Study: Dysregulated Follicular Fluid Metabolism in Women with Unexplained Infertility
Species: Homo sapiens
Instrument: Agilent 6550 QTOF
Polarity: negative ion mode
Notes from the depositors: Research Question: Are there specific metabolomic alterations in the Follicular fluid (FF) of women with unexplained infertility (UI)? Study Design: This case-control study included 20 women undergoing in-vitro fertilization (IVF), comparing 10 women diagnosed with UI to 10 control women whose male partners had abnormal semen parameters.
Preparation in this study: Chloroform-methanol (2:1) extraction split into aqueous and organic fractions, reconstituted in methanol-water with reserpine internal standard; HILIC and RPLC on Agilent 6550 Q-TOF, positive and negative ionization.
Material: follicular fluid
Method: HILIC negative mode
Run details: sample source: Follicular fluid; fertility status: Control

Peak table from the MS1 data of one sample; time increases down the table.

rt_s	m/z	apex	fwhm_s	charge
723	383.010	4.9e2	19	-
723	183.030	4.6e2	15	-
724	530.301	7.9e2	36	-
724	209.003	7.1e2	50	-
724	356.997	4.9e2	26	-
724	374.088	4.5e2	14	-
724	301.054	4.5e2	10	-
725	261.811	4.8e2	30	-
725	237.092	4.7e2	15	-
725	348.226	4.5e2	47	-
726	272.999	7.7e2	7	-
726	282.995	6.8e2	11	-
726	309.171	4.1e2	26	-
726	413.015	3.8e2	18	-
728	481.311	7.9e2	39	-
728	176.039	6.4e2	10	-
728	123.006	4.7e2	14	-
731	257.001	9.4e2	34	-
731	161.044	7.7e2	60	-
731	349.003	6.7e2	24	-
731	542.336	5.9e2	28	-
731	236.093	5.7e2	12	-
731	431.314	4.9e2	16	-
731	253.826	4.2e2	47	-
732	326.028	8.4e2	40	-
732	333.012	8.3e2	20	-
732	146.987	6.3e2	23	-
732	333.060	5.2e2	16	-
732	335.037	5.1e2	15	-
732	222.842	5.0e2	56	-
732	175.828	4.8e2	14	-
732	399.002	4.0e2	12	-
734	145.060	8.8e2	18	-
734	464.302	8.7e2	39	-
734	216.088	5.0e2	23	-
734	223.808	4.9e2	14	-
734	327.032	4.8e2	7	-
736	266.986	1.0e3	17	-
736	317.004	8.4e2	25	-
736	217.849	6.3e2	45	-
